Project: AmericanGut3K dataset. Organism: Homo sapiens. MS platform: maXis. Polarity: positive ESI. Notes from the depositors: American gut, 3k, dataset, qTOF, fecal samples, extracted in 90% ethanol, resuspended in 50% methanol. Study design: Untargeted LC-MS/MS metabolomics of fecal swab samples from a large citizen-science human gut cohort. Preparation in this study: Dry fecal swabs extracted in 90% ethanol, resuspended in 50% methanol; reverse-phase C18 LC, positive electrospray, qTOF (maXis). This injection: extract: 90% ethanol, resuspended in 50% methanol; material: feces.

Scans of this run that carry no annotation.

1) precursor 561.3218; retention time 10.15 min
561.3245 100
559.7075 4
559.5201 38
559.3845 63
515.3211 18
493.0042 6
348.1750 4
309.3297 5
114.8585 6
87.0450 7

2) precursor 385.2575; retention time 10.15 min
385.2567 100
383.3369 14
383.2866 40
382.9421 10
341.1988 14
319.2585 9
316.8847 12
221.0251 11
118.0310 11
80.9525 13

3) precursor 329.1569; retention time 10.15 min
329.1574 100
327.3828 11
310.3197 4
304.8750 7
284.1604 7
232.9809 5
230.8597 6
177.9921 5
90.9727 7
88.0751 5

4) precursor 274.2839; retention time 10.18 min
256.2677 95
229.1184 58
185.7812 42
140.0696 74
113.0704 100
106.0872 49
80.9488 63

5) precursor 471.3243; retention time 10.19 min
471.3257 100
468.3096 6
468.2816 9
345.2274 6
312.1768 6
257.2484 5
166.0925 9
132.9921 7
106.9455 5
87.0466 13

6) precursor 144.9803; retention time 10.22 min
144.9820 40
131.9593 14
128.0696 3
121.9663 100

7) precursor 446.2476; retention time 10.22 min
446.2463 100
443.3364 15
404.3345 17
400.2359 24
399.2360 97
341.1874 20
299.1661 19
263.0754 15
209.0172 17
157.0383 13

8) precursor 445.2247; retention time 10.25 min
443.3349 100
443.2896 82
400.2492 45
399.2644 31
399.2296 82
255.1583 23
249.0728 24
234.9473 29
206.8929 34
159.0014 26

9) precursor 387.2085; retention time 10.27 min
385.2579 100
371.2268 14
341.1929 32
238.2350 17
229.1005 14
161.0211 17
159.1155 16
133.0882 24
132.9866 20
121.0998 13

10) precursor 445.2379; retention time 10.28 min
445.2434 100
443.3354 18
443.3085 10
427.2030 4
399.2536 11
397.7503 4
327.2907 4
299.1705 5
198.1609 3
90.9756 3

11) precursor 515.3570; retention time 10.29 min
515.3524 100
513.4042 8
513.3480 6
512.4996 9
453.8693 6
448.0169 6
350.8911 5
331.0468 5
283.2650 7
231.2175 6

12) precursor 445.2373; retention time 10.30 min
445.2417 100
443.4810 3
443.3360 6
443.2985 8
399.2292 10
353.2288 4
305.0195 4
236.1026 4
162.1154 4
138.0569 3

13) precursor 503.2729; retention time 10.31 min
503.2802 100
501.3326 7
500.5377 5
490.5770 8
471.2645 5
457.2791 17
437.1839 7
339.2323 5
165.0134 6
102.1293 5

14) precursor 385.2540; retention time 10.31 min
385.2598 71
383.2784 100
360.9774 25
341.1834 39
339.3332 13
319.1277 19
283.1571 15
249.9942 14
218.9172 13
114.0886 13

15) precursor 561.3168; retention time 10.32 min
559.5193 100
559.3832 86
559.1422 11
515.3223 14
458.7418 10
451.8779 10
310.3158 10
282.2822 10
229.0798 10
143.0655 9

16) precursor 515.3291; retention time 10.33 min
513.4090 71
513.3568 100
457.2551 79
429.2637 71
411.2670 62
395.1983 93
382.2780 93
351.0032 67
347.0231 64
85.1074 81

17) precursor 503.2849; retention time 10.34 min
503.2828 100
501.3713 10
501.3198 10
458.2762 7
457.2678 9
437.2009 6
433.0059 6
263.0941 4
248.1654 4
231.0637 7

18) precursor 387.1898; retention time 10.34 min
385.2613 100
372.3532 21
358.0362 23
342.2266 27
341.1948 45
318.9817 24
169.0830 20
131.0043 24
90.9793 23
85.1026 23

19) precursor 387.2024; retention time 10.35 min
387.1978 100
385.2965 4
385.2511 36
383.2773 6
341.1884 13
340.8787 5
339.1821 4
183.0596 5
163.9915 5
132.9895 4

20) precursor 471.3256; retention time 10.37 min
471.3322 100
469.3857 6
469.3216 5
469.1390 5
329.3480 6
316.9131 5
246.9897 5
244.0783 5
192.1853 4
155.0669 6

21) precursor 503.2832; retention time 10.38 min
503.2832 100
501.3190 7
500.9576 5
457.2604 9
443.2352 5
437.1940 6
339.2179 6
319.0454 5
192.9503 7
118.0896 7

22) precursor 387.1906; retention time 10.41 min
385.2904 57
385.2575 76
385.2153 36
353.1199 44
348.1205 35
341.1973 100
317.1439 38
260.1211 33
177.1186 32
90.9768 33

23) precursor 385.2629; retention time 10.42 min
385.2585 100
383.3156 12
383.2754 94
383.2187 24
341.1904 10
338.3455 9
319.9715 14
217.0819 14
142.0019 9

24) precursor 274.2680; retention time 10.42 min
274.2693 100
256.2627 11
256.1920 8
255.2522 7
244.0243 8
80.9498 8

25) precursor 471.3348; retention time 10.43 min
471.3301 100
469.4048 10
469.2144 6
468.4207 5
468.2740 14
409.1814 6
400.9955 5
387.2565 8
359.9467 11
284.9079 11

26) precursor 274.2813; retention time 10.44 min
257.2623 70
255.2556 100
230.2360 93
147.0030 67
106.0864 70
88.0733 83

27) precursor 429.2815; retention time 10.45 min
429.2825 27
427.3032 100
427.0249 7
426.9901 5
418.2696 6
355.2095 7
158.9603 3
119.0857 6
111.0842 5
90.9733 4

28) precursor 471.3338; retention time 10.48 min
471.3290 100
469.2602 7
468.3582 7
468.3184 6
301.9847 10
299.0814 8
199.0266 8
180.8894 6
169.1265 8
137.1334 7

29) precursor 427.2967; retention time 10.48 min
427.3016 100
425.4271 5
408.2972 6
363.0068 5
218.9694 5
198.0818 9
163.0018 5
148.9832 5
135.1182 5
90.9758 6

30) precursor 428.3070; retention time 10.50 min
428.3039 100
426.2905 25
426.1873 35
426.0299 27
367.1720 24
315.1624 23
190.9015 23
189.1186 35
177.1098 24
90.9730 25
